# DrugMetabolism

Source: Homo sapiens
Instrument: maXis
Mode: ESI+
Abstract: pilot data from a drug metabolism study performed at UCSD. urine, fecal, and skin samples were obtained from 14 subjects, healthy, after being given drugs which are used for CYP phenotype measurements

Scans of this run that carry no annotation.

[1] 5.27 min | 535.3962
peaks = [(97.0634, 3), (123.1198, 3), (219.1333, 4), (256.9330, 3), (339.2492, 74), (340.2519, 14), (341.2571, 3), (353.2567, 3), (533.3904, 9), (535.3962, 100)]

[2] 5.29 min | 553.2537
peaks = [(162.1166, 7), (207.1805, 6), (292.1297, 9), (331.2990, 6), (335.2957, 6), (375.9722, 6), (379.2168, 6), (409.2822, 6), (465.3691, 6), (500.4799, 7), (512.2924, 7), (513.3101, 8), (532.0803, 7), (532.4138, 6), (550.6334, 37), (551.4716, 7), (551.6309, 19), (553.2602, 100)]

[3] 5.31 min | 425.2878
peaks = [(80.9456, 7), (205.0115, 6), (215.2682, 3), (229.0948, 4), (242.8405, 7), (284.8141, 5), (363.2545, 5), (369.2945, 5), (387.3396, 8), (388.3572, 4), (405.3372, 6), (406.3477, 7), (423.2281, 5), (423.3704, 6), (425.2867, 100)]

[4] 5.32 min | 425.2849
peaks = [(117.9935, 9), (132.9885, 13), (181.0841, 7), (219.1803, 9), (262.1965, 8), (279.2347, 7), (315.1199, 10), (339.2267, 10), (361.3053, 8), (369.3192, 11), (386.2451, 8), (387.3043, 7), (388.3335, 15), (405.3444, 10), (406.3353, 8), (423.1960, 7), (423.3513, 9), (425.2896, 100)]

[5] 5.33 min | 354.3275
peaks = [(99.0609, 12), (102.0435, 10), (111.0606, 15), (113.0759, 19), (114.0819, 13), (115.0557, 13), (117.0719, 18), (123.0800, 11), (131.0874, 40), (147.0832, 20), (157.1040, 11), (217.8402, 9), (313.2909, 40), (323.1868, 11), (330.3410, 12), (331.3001, 100), (332.3140, 11), (333.3110, 10)]

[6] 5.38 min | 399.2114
peaks = [(80.9480, 7), (144.1335, 8), (161.0277, 11), (184.0706, 6), (243.0674, 9), (244.0760, 5), (256.8218, 8), (266.9289, 6), (283.2684, 6), (300.7927, 7), (311.3003, 7), (333.1678, 5), (337.9871, 4), (375.1983, 4), (397.3217, 5), (399.2082, 100)]

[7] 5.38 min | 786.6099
peaks = [(184.0720, 100), (185.0742, 6)]

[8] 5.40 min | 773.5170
peaks = [(147.0851, 8), (184.0715, 100), (264.2696, 6), (280.9005, 5), (382.2839, 7), (403.9443, 8), (496.3360, 6), (588.1836, 7), (625.1667, 5), (631.6266, 6), (654.3512, 6), (739.4003, 6), (754.6563, 6), (769.0080, 6), (770.5850, 14), (770.6293, 10), (771.6138, 13), (773.5176, 21)]

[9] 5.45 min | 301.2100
peaks = [(97.1011, 3), (98.1046, 3), (117.0899, 3), (126.1346, 5), (187.1517, 3), (194.0837, 3), (240.2363, 3), (241.2418, 2), (256.2609, 3), (258.2512, 12), (259.2445, 2), (276.2539, 4), (277.2621, 2), (282.2726, 5), (293.8438, 2), (298.2721, 3), (299.3592, 2), (301.2102, 100)]

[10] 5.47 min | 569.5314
peaks = [(109.1021, 4), (175.0979, 4), (183.1411, 4), (281.3002, 5), (282.2939, 6), (295.8301, 4), (299.3008, 5), (310.3193, 8), (311.3134, 5), (319.3388, 4), (327.3376, 7), (331.3100, 4), (397.2567, 5), (512.3480, 4), (535.3079, 4), (566.4287, 6), (566.5652, 8), (569.5339, 100)]

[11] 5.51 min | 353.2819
peaks = [(79.0204, 9), (99.0602, 14), (101.0415, 14), (117.0741, 12), (130.0793, 8), (131.0867, 12), (145.0911, 8), (147.0831, 8), (186.9788, 9), (258.8592, 7), (313.2601, 7), (313.2928, 10), (313.3237, 11), (331.3000, 36), (333.2112, 8), (351.1306, 7), (351.1794, 8), (353.2783, 100)]

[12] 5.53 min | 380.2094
peaks = [(152.9933, 18), (173.0128, 18), (185.0087, 60), (186.8868, 16), (186.9997, 27), (189.0033, 23), (191.1734, 23), (198.9939, 18), (203.0235, 39), (213.0226, 20), (239.0272, 17), (239.0581, 20), (257.1881, 18), (297.1398, 17), (339.1768, 100), (341.1789, 33), (348.6756, 17), (357.1922, 41)]

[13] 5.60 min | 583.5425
peaks = [(162.9027, 54), (203.0106, 78), (299.1435, 59), (315.2350, 54), (316.2408, 65), (361.2301, 91), (362.2121, 59), (425.2585, 67), (469.4088, 85), (535.4278, 57), (540.2499, 72), (542.3480, 70), (544.1940, 59), (547.9160, 54), (562.0395, 100), (566.4191, 57), (568.2487, 59), (581.4032, 63)]

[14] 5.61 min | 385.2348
peaks = [(80.9503, 5), (136.0418, 5), (136.1251, 3), (184.8852, 5), (218.8541, 5), (219.0652, 5), (229.0886, 4), (241.2616, 3), (271.1377, 3), (279.1537, 4), (287.1299, 3), (320.3357, 4), (338.3314, 7), (344.2173, 3), (351.8383, 4), (383.3040, 7), (385.2380, 100)]

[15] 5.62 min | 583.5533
peaks = [(184.0696, 14), (253.2565, 13), (269.0789, 15), (274.8860, 14), (299.1400, 50), (353.1180, 15), (362.2293, 23), (407.3893, 12), (473.1674, 12), (482.7097, 14), (494.3155, 15), (508.7491, 15), (530.4610, 13), (547.0412, 16), (580.6320, 20), (581.3635, 17), (581.4097, 18), (583.5494, 100)]

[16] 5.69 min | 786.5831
peaks = [(184.0719, 100), (185.0739, 8)]

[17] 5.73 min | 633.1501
peaks = [(224.0574, 7), (226.0642, 4), (244.8762, 4), (268.0018, 5), (305.2518, 4), (333.1120, 9), (343.1031, 5), (355.0710, 6), (356.0795, 6), (371.0927, 9), (372.0963, 5), (373.0938, 6), (403.3499, 4), (448.1170, 4), (466.6817, 4), (630.0772, 6), (630.2299, 4), (633.1508, 100)]

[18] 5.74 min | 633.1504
peaks = [(185.1734, 2), (223.0650, 3), (225.0393, 4), (225.0629, 3), (250.9756, 2), (268.9917, 3), (304.2349, 3), (332.0997, 2), (355.0704, 5), (356.0707, 6), (357.0699, 6), (358.0694, 2), (372.0965, 4), (373.0989, 9), (374.1027, 2), (432.0878, 3), (630.6080, 2), (633.1506, 100)]

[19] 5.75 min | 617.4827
peaks = [(234.9503, 1), (244.9224, 1), (248.9154, 2), (269.9382, 3), (337.2313, 5), (338.2364, 2), (339.2502, 5), (340.2493, 3), (374.1046, 2), (393.9778, 2), (475.9896, 2), (477.9846, 2), (540.0098, 3), (614.3409, 2), (615.3577, 2), (615.4561, 13), (615.5784, 2), (617.4742, 100)]

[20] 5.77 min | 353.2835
peaks = [(75.0264, 9), (111.1160, 5), (121.0661, 5), (129.0716, 8), (165.8686, 5), (195.0970, 5), (241.1604, 9), (265.1248, 6), (275.1981, 5), (296.2868, 4), (307.0591, 7), (309.3188, 8), (313.2928, 19), (329.2883, 7), (331.3034, 18), (332.3055, 7), (351.3233, 7), (353.2783, 100)]

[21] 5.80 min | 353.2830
peaks = [(77.0070, 2), (82.9452, 2), (95.0158, 3), (101.0557, 2), (109.0191, 2), (147.0873, 3), (149.1325, 2), (177.1242, 2), (209.1558, 3), (265.1389, 2), (265.9981, 2), (267.1723, 2), (310.0212, 3), (313.2946, 13), (330.3203, 3), (331.3031, 13), (332.2992, 4), (353.2819, 100)]

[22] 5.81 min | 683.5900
peaks = [(197.0768, 4), (343.1009, 5), (353.2824, 100), (354.2840, 43), (355.2888, 11), (509.1275, 4), (598.8968, 4), (641.1913, 23), (642.1816, 5), (642.2134, 7), (643.1861, 16), (644.2075, 7), (651.2123, 11), (652.2241, 4), (681.3656, 5)]

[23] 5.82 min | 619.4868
peaks = [(339.2483, 9), (540.0036, 8), (617.4763, 100), (619.4875, 16)]

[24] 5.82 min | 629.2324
peaks = [(95.0843, 9), (131.9078, 9), (297.0858, 13), (303.0959, 11), (331.1012, 100), (332.1034, 10), (343.1033, 34), (350.0999, 8), (355.0789, 9), (371.1657, 9), (575.1848, 8), (582.1288, 9), (597.0806, 10), (597.3421, 10), (603.3559, 8), (603.5865, 9), (627.3719, 11), (629.2276, 40)]

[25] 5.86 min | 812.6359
peaks = [(184.0724, 100), (186.0748, 5), (342.3054, 6), (525.3693, 6), (627.5444, 6), (628.5245, 7), (808.5824, 7), (809.5693, 6), (809.6337, 6), (810.6005, 12)]

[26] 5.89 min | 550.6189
peaks = [(136.0502, 51), (149.1315, 56), (178.9958, 40), (190.8965, 100), (191.1754, 69), (194.0914, 51), (242.8396, 46), (276.2064, 49), (277.9102, 49), (340.8134, 41), (359.1183, 41), (370.7764, 43), (384.0973, 43), (399.3575, 66), (489.4137, 47), (494.0271, 78), (506.2947, 49), (547.6511, 51)]

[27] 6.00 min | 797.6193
peaks = [(183.9881, 6), (184.0724, 100), (185.0799, 12), (186.0791, 4), (245.0346, 4), (502.2921, 5), (559.5135, 4), (573.3002, 5), (690.6907, 5), (737.5184, 5)]

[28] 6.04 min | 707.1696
peaks = [(205.0851, 3), (207.0385, 4), (223.0650, 6), (287.9981, 3), (355.0704, 5), (356.0675, 3), (357.0677, 5), (371.0948, 4), (390.3600, 3), (429.0882, 5), (431.0876, 3), (447.1295, 3), (560.5307, 3), (564.5624, 3), (577.4427, 4), (698.0964, 3), (703.4427, 4), (707.1710, 100)]

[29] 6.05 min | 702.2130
peaks = [(149.0444, 28), (223.0639, 78), (224.0634, 34), (271.9817, 20), (297.0771, 49), (299.0559, 36), (301.0672, 20), (355.0731, 65), (356.0692, 38), (359.0259, 30), (371.0962, 100), (372.1001, 39), (373.0926, 30), (429.0905, 41), (431.0820, 23), (445.1201, 59), (446.1159, 39), (559.5223, 27)]

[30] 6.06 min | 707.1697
peaks = [(80.9412, 3), (223.0645, 3), (224.0636, 3), (233.0389, 2), (268.0044, 2), (355.0675, 4), (357.0633, 2), (358.0718, 2), (371.1010, 3), (372.0935, 4), (373.0998, 5), (430.0856, 2), (431.0976, 2), (445.1105, 3), (451.2277, 2), (631.3843, 2), (698.6154, 2), (707.1700, 100)]

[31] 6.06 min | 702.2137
peaks = [(149.0452, 20), (223.0617, 42), (225.0502, 24), (281.0503, 29), (285.0098, 19), (297.0791, 41), (299.0581, 22), (341.0150, 32), (355.0706, 100), (357.0656, 41), (359.0288, 87), (371.1011, 100), (372.1040, 28), (373.1192, 21), (429.0851, 74), (430.0874, 25), (445.1185, 81), (454.9529, 19)]

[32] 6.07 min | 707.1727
peaks = [(223.0616, 4), (225.0632, 4), (249.9142, 3), (281.0631, 2), (341.0143, 2), (355.0635, 3), (375.0910, 4), (411.7381, 3), (449.0939, 3), (450.1136, 3), (541.2715, 3), (573.7551, 2), (614.2353, 3), (677.4408, 2), (704.4099, 4), (705.4432, 3), (705.5546, 3), (707.1691, 100)]

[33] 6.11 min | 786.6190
peaks = [(146.9788, 5), (184.0725, 100), (185.0782, 10), (599.5175, 5)]

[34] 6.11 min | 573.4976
peaks = [(97.1019, 6), (224.9906, 5), (319.2220, 4), (357.7833, 5), (371.8109, 5), (376.9372, 4), (403.7620, 6), (416.1789, 5), (421.2751, 7), (422.2938, 4), (468.7178, 4), (529.3480, 5), (530.9708, 4), (535.7036, 7), (546.3839, 6), (548.9974, 4), (570.1330, 5), (573.4957, 100)]

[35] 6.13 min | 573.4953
peaks = [(156.9555, 11), (208.9080, 9), (273.1642, 11), (300.8028, 15), (316.1931, 10), (320.0012, 10), (324.2949, 12), (352.1666, 14), (369.2276, 9), (408.1786, 8), (437.1541, 14), (438.1917, 10), (457.2090, 10), (525.1114, 12), (570.5559, 11), (571.3002, 10), (571.4981, 8), (573.4978, 100)]

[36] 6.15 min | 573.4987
peaks = [(80.9486, 7), (163.1047, 11), (170.0593, 10), (276.0387, 8), (281.1539, 8), (317.0434, 6), (325.2199, 7), (342.7692, 8), (351.2761, 8), (365.2784, 7), (382.3367, 7), (406.3438, 8), (421.8172, 12), (452.4054, 8), (458.1959, 8), (512.3787, 7), (535.3339, 7), (573.4963, 100)]

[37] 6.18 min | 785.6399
peaks = [(184.0716, 100), (559.5281, 6), (603.5442, 6), (744.9734, 4), (782.5714, 4), (783.5673, 7), (785.6410, 9)]

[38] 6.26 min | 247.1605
peaks = [(80.9494, 13), (107.0602, 4), (124.0573, 6), (124.0873, 100), (165.1112, 11), (166.9610, 5), (189.1106, 5), (219.1593, 6), (247.1643, 15)]

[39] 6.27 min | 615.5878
peaks = [(184.1765, 9), (226.9484, 16), (235.9718, 8), (252.9873, 8), (254.8215, 8), (258.8098, 8), (341.3131, 8), (360.7422, 10), (425.7563, 8), (427.2478, 8), (455.2922, 9), (476.2308, 8), (547.6497, 9), (612.9211, 10), (613.3401, 9), (613.4226, 8), (613.4659, 16), (615.5828, 100)]

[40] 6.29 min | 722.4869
peaks = [(495.2662, 6), (551.3299, 7), (607.3882, 6), (663.4526, 13), (685.4385, 100), (686.4471, 11)]

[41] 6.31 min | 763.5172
peaks = [(101.0704, 44), (102.0702, 7), (107.9662, 7), (138.9043, 7), (184.0733, 100), (185.0722, 9), (268.1852, 7), (342.1623, 8), (367.2685, 6), (472.7259, 6), (476.9999, 6), (619.1061, 5), (686.5178, 6), (691.4282, 6), (759.6155, 8), (760.5869, 27), (761.5984, 9), (761.6265, 9)]

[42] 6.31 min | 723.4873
peaks = [(551.3359, 6), (607.3931, 10), (663.4510, 11), (664.4559, 7), (685.4360, 100), (686.4429, 25), (687.4396, 7)]

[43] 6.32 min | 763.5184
peaks = [(80.9473, 5), (101.0702, 84), (125.0006, 13), (184.0740, 100), (185.0755, 7), (190.8989, 6), (211.2146, 6), (283.1023, 6), (307.9012, 7), (342.7604, 5), (448.9484, 5), (603.4128, 6), (609.7393, 7), (703.4259, 7), (759.6486, 13), (760.5786, 31), (761.5798, 14), (763.5115, 5)]

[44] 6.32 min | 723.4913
peaks = [(551.3271, 5), (607.3932, 7), (663.4558, 11), (664.4555, 5), (685.4348, 100), (686.4411, 35), (687.4470, 5)]

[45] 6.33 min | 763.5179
peaks = [(86.1014, 5), (101.0696, 49), (102.0803, 5), (184.0723, 100), (237.1565, 4), (245.9578, 5), (701.0344, 4), (727.1404, 5), (759.6535, 6), (760.5822, 14), (760.6455, 9), (761.5379, 6), (761.5677, 6), (761.6089, 12)]

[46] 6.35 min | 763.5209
peaks = [(100.1134, 5), (101.0712, 79), (102.0446, 5), (102.0688, 5), (184.0729, 100), (185.0745, 14), (194.8518, 7), (400.7108, 4), (407.7924, 5), (430.8705, 5), (518.9185, 4), (550.9717, 5), (663.4482, 9), (664.3146, 6), (689.1413, 5), (721.0403, 5), (760.6096, 15), (761.5942, 10)]

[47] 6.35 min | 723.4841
peaks = [(551.3358, 6), (552.3325, 4), (607.3882, 5), (663.4578, 16), (664.4601, 7), (685.4362, 100), (686.4408, 35)]

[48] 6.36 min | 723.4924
peaks = [(495.2672, 7), (551.3282, 5), (607.3975, 6), (608.4021, 4), (663.4540, 22), (664.4523, 11), (685.4361, 100), (686.4383, 33), (687.4426, 8)]

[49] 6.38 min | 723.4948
peaks = [(607.3898, 6), (663.4589, 12), (664.4587, 6), (685.4362, 100), (686.4430, 28), (687.4387, 8)]

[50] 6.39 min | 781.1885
peaks = [(184.0301, 6), (184.0725, 36), (221.0828, 5), (225.0652, 6), (240.0997, 4), (249.8990, 5), (281.0505, 5), (286.0065, 6), (297.0843, 5), (355.0674, 10), (356.0700, 12), (364.8304, 5), (371.1026, 9), (410.7771, 5), (592.2366, 5), (722.5568, 7), (723.5143, 7), (781.1844, 100)]

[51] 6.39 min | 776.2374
peaks = [(149.0437, 17), (176.0679, 17), (184.0708, 66), (206.8938, 16), (281.0473, 30), (297.0844, 21), (299.0599, 22), (341.0115, 19), (355.0625, 30), (356.0680, 23), (357.0638, 15), (359.0249, 36), (371.0990, 100), (415.0401, 14), (429.1030, 30), (446.1228, 26), (504.1077, 20), (751.5206, 16)]

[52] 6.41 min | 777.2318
peaks = [(184.0698, 34), (223.0625, 70), (224.0638, 16), (225.0614, 22), (281.0474, 53), (282.0544, 14), (299.0605, 19), (355.0698, 78), (356.0663, 27), (357.0692, 18), (359.0248, 34), (371.0992, 100), (372.1044, 34), (429.0876, 46), (431.0807, 17), (432.0898, 16), (505.1002, 15), (775.5932, 16)]

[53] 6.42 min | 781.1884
peaks = [(184.0737, 12), (223.0610, 5), (283.0496, 4), (298.0889, 4), (341.0191, 3), (355.0723, 5), (356.0685, 6), (357.0606, 7), (371.0995, 16), (373.1057, 5), (374.0973, 4), (429.0931, 7), (431.0846, 3), (433.0984, 4), (445.1256, 4), (446.1142, 4), (447.1097, 5), (781.1900, 100)]

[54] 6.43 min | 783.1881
peaks = [(123.0951, 4), (124.0874, 31), (125.0811, 5), (184.0724, 68), (298.8830, 4), (361.9647, 5), (391.1139, 5), (393.3340, 4), (446.1280, 5), (528.6984, 4), (607.3793, 6), (722.5504, 5), (723.5000, 5), (760.0206, 5), (781.1917, 100), (781.6250, 18), (783.1885, 64)]

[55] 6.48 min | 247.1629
peaks = [(80.9460, 10), (124.0860, 100), (125.0894, 28), (129.9876, 7), (165.1124, 14), (189.1123, 27), (202.1209, 5), (212.0474, 7), (247.1653, 19)]

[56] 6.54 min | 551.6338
peaks = [(80.9456, 13), (82.9462, 10), (109.1037, 14), (138.9092, 12), (154.9708, 11), (180.8743, 9), (206.9463, 9), (213.0335, 15), (238.8748, 10), (248.0027, 13), (266.0688, 12), (276.8083, 13), (298.3479, 11), (332.3037, 13), (458.2220, 9), (513.4321, 12), (517.9926, 12), (551.6342, 100)]

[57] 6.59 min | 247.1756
peaks = [(80.9488, 20), (124.0868, 100), (125.0876, 7), (148.0899, 5), (206.1378, 5)]

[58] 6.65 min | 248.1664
peaks = [(80.9483, 38), (82.9450, 6), (123.8638, 8), (124.0869, 100), (125.0670, 8), (125.0893, 7), (126.0502, 4), (161.9870, 6), (166.1173, 6), (213.0121, 10), (228.9520, 6), (248.1676, 8)]

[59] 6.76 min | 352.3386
peaks = [(87.0638, 6), (91.0566, 7), (93.0379, 10), (99.0587, 6), (107.9642, 7), (120.0904, 6), (133.1029, 8), (137.0576, 6), (153.1632, 5), (204.1834, 6), (245.2261, 6), (309.2941, 11), (311.3054, 11), (329.3239, 100), (330.3198, 9), (339.2698, 6), (350.1817, 8), (352.3405, 48)]

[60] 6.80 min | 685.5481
peaks = [(164.9240, 10), (176.0671, 8), (216.9213, 12), (221.0965, 8), (226.1835, 9), (248.2416, 9), (266.8465, 9), (297.2692, 9), (308.8529, 7), (317.1987, 12), (351.0148, 7), (353.2686, 8), (360.9809, 9), (450.7543, 8), (553.9681, 8), (593.0922, 10), (673.2748, 8), (685.5536, 100)]

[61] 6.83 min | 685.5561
peaks = [(111.1391, 11), (163.0278, 12), (179.1026, 10), (206.9071, 10), (259.1352, 11), (276.8930, 10), (317.2049, 50), (318.2153, 10), (324.2869, 12), (361.1634, 10), (460.9025, 11), (472.0107, 14), (556.0052, 15), (559.5432, 13), (617.5388, 12), (645.9587, 11), (683.9548, 11), (685.5582, 100)]

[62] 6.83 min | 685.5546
peaks = [(232.9894, 8), (278.7726, 8), (281.9897, 8), (284.8088, 8), (317.2078, 26), (337.1650, 9), (349.8180, 8), (400.7716, 7), (424.9731, 8), (434.6599, 7), (469.0951, 10), (473.8680, 7), (479.3019, 11), (486.7985, 9), (516.9156, 8), (526.1221, 7), (654.9354, 8), (685.5567, 100)]

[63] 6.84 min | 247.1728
peaks = [(80.9520, 5), (90.9782, 5), (107.9679, 5), (124.0860, 100), (148.0845, 5), (165.1125, 21), (182.9660, 6), (191.0950, 6), (194.8640, 5), (206.1371, 11)]

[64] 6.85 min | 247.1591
peaks = [(80.9471, 8), (123.9606, 5), (124.0861, 100), (125.0390, 6), (125.0923, 10), (131.9366, 6), (148.0869, 18), (163.9647, 6), (176.0694, 5), (194.8665, 5), (206.1403, 12), (214.8872, 5)]

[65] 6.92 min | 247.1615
peaks = [(80.9467, 7), (107.9687, 6), (124.0645, 4), (124.0859, 100), (125.0870, 22), (126.1047, 5), (129.9317, 4), (131.9327, 5), (149.0883, 5), (175.0405, 6), (206.1419, 9), (247.1645, 18)]

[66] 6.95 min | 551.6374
peaks = [(89.0894, 13), (184.9768, 10), (196.8660, 18), (198.8580, 11), (199.2002, 12), (216.9148, 11), (300.8060, 13), (310.1414, 13), (369.9874, 13), (381.8226, 18), (414.3270, 11), (425.7334, 10), (445.2528, 12), (485.2967, 18), (517.9957, 12), (519.1849, 16), (549.5895, 11), (551.6312, 100)]

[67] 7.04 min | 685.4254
peaks = [(188.9077, 30), (198.8618, 52), (210.8837, 28), (239.1362, 27), (284.7925, 30), (301.9106, 32), (317.2023, 64), (318.2078, 100), (336.8045, 31), (356.8941, 34), (374.7426, 32), (429.7938, 28), (515.0489, 30), (521.4058, 28), (550.4047, 28), (621.5193, 31), (646.9811, 32), (683.4359, 88)]

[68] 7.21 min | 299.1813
peaks = [(90.9738, 5), (132.9833, 8), (184.8938, 9), (234.8686, 7), (253.0938, 7), (253.1778, 5), (258.2774, 5), (282.2821, 9), (297.2424, 7), (299.1844, 100)]

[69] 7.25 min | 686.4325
peaks = [(123.0517, 64), (174.9731, 49), (216.0922, 46), (216.9301, 52), (317.2120, 100), (318.2042, 84), (331.2095, 60), (390.8038, 48), (392.8842, 54), (418.9165, 54), (419.9091, 48), (492.3291, 57), (521.4175, 52), (523.7407, 57), (557.3381, 48), (569.3846, 51), (617.3138, 48), (671.6563, 57)]

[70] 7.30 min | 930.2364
peaks = [(190.9021, 11), (273.0874, 10), (293.1258, 12), (299.8553, 14), (328.8190, 12), (343.0165, 13), (354.2654, 12), (420.8767, 11), (454.7672, 14), (484.9089, 12), (486.9363, 11), (519.8423, 13), (596.7722, 16), (632.8765, 14), (782.5599, 15), (838.0922, 15), (928.5126, 11), (930.2359, 100)]

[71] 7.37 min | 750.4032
peaks = [(122.9366, 10), (184.0738, 14), (197.9710, 10), (216.9286, 12), (227.9236, 13), (231.9320, 11), (239.9188, 11), (327.1763, 10), (409.2337, 10), (412.8415, 17), (450.0533, 10), (463.7939, 12), (464.0293, 10), (694.3695, 10), (709.3797, 100), (710.3834, 40), (711.3806, 45), (712.3704, 11)]

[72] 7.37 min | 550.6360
peaks = [(80.9478, 83), (82.9453, 51), (98.8973, 38), (126.0146, 33), (140.0637, 59), (216.9246, 41), (218.9165, 83), (243.9542, 47), (276.9638, 42), (294.9355, 47), (298.3495, 100), (299.3540, 39), (321.8666, 35), (349.1565, 61), (384.9524, 44), (463.2303, 44), (546.4545, 33), (548.6197, 35)]

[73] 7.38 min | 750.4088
peaks = [(129.0523, 10), (148.9405, 7), (216.9159, 16), (219.0896, 7), (225.8755, 8), (369.1197, 8), (398.7151, 8), (482.8250, 10), (536.9597, 9), (605.6393, 7), (693.3442, 22), (694.3555, 10), (709.3807, 100), (710.2907, 8), (710.3882, 55), (711.3798, 61), (712.3822, 16), (737.5378, 7)]

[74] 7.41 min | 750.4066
peaks = [(128.1094, 6), (184.0754, 7), (216.9239, 7), (219.0903, 7), (226.9493, 8), (284.8085, 9), (331.1377, 8), (477.8051, 7), (631.4111, 7), (632.4235, 10), (693.3466, 9), (694.3552, 7), (695.3597, 9), (709.3794, 100), (710.3840, 56), (711.3013, 9), (711.3881, 39), (712.3776, 18)]
